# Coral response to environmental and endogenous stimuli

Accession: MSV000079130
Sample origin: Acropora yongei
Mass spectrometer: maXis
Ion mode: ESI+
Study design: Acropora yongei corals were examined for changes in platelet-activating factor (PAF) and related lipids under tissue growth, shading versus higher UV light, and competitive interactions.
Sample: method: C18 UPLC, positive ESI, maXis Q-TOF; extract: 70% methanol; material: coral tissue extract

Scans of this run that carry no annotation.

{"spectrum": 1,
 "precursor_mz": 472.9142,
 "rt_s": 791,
 "mz": [106.962,123.037,135.004,153.034,158.960,174.957,200.952,201.956,207.926,226.952,238.904,242.939,243.950,246.937,262.928,308.875,310.931,311.131,332.873,345.151,360.889,387.322],
 "intensity": [16,17,20,23,36,14,100,15,20,36,14,15,20,13,16,14,12,12,10,18,15,13]}

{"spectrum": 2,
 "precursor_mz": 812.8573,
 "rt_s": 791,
 "mz": [158.961,226.951,294.938,336.925,362.928,404.891,404.924,430.918,431.909,472.901,476.685,540.890,608.878,621.871,634.866,672.066,676.888,697.001,702.882,708.788,714.804,780.830],
 "intensity": [27,100,20,23,14,23,14,28,12,31,12,58,38,13,17,13,15,14,16,13,12,21]}

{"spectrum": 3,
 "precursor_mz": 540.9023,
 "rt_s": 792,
 "mz": [90.977,129.987,132.990,135.006,158.964,174.957,200.953,209.070,226.954,230.933,242.936,268.938,298.900,306.911,310.923,334.898,334.934,339.121,417.794,447.908,462.824,490.523],
 "intensity": [6,6,7,6,15,13,100,6,18,5,12,6,5,6,6,10,7,5,7,5,6,7]}

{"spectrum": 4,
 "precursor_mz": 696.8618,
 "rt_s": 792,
 "mz": [106.951,218.930,220.930,226.954,227.954,278.905,288.923,289.927,294.943,298.938,356.910,362.929,369.912,382.924,424.898,427.894,474.884,492.873,494.817,527.844,566.898,628.863],
 "intensity": [10,8,16,31,9,7,100,8,13,8,26,10,9,7,13,7,8,10,7,8,8,11]}

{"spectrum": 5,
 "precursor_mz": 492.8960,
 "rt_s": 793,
 "mz": [90.976,137.032,158.961,162.060,174.949,194.937,220.935,221.937,230.933,240.910,258.906,262.918,279.170,282.897,288.876,288.919,289.922,308.898,354.909,391.247,478.850,491.332],
 "intensity": [9,9,12,10,8,11,100,7,8,8,10,11,8,8,10,31,10,9,9,7,7,17]}

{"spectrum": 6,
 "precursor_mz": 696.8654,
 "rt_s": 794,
 "mz": [158.962,174.939,220.933,226.956,227.953,279.127,288.923,289.924,326.897,356.914,398.921,405.866,424.898,444.905,450.881,489.817,490.826,496.943,544.826,554.847,598.831,624.810],
 "intensity": [17,10,19,21,12,14,100,11,12,24,11,11,25,12,11,14,24,11,11,12,16,11]}

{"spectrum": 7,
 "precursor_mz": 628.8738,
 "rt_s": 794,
 "mz": [140.146,158.967,200.949,220.936,222.946,226.949,227.949,227.970,269.130,288.922,290.918,310.870,310.912,328.897,350.879,354.894,356.915,388.865,418.852,436.894,458.256,490.994],
 "intensity": [11,11,11,20,12,15,11,11,11,100,14,11,12,11,11,11,23,13,11,11,11,12]}

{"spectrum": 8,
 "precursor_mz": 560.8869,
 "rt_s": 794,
 "mz": [158.965,204.957,209.087,220.935,222.949,226.947,238.943,272.939,278.894,288.921,289.924,298.896,315.155,316.875,376.856,395.482,418.887,428.857,436.873,457.830,486.892,513.832],
 "intensity": [15,14,14,100,15,22,19,17,14,92,15,16,18,14,14,21,19,14,14,15,16,15]}

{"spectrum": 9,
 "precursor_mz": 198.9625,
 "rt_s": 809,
 "mz": [90.949,94.947,95.879,96.940,97.967,106.997,112.955,117.932,120.953,122.950,124.954,140.961,141.957,144.960,155.893,156.959,158.969,161.001,170.930,173.969,174.972,176.980],
 "intensity": [15,17,15,17,16,16,15,14,23,100,17,37,18,16,16,27,63,19,17,22,29,29]}

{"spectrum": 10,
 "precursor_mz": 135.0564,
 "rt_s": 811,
 "mz": [88.914,91.053,97.959,104.045,106.063,117.054,119.072,119.875,120.081,121.088,122.151],
 "intensity": [16,8,16,14,26,10,17,11,43,100,5]}

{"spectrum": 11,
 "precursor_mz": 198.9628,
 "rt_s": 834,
 "mz": [101.953,112.955,113.940,116.932,120.923,122.949,127.969,134.943,135.943,136.939,138.955,139.967,140.960,150.951,155.978,156.964,157.961,158.968,174.973,175.975,176.981,195.986],
 "intensity": [19,23,18,16,18,36,17,23,28,16,21,18,33,19,16,31,22,69,100,17,64,17]}
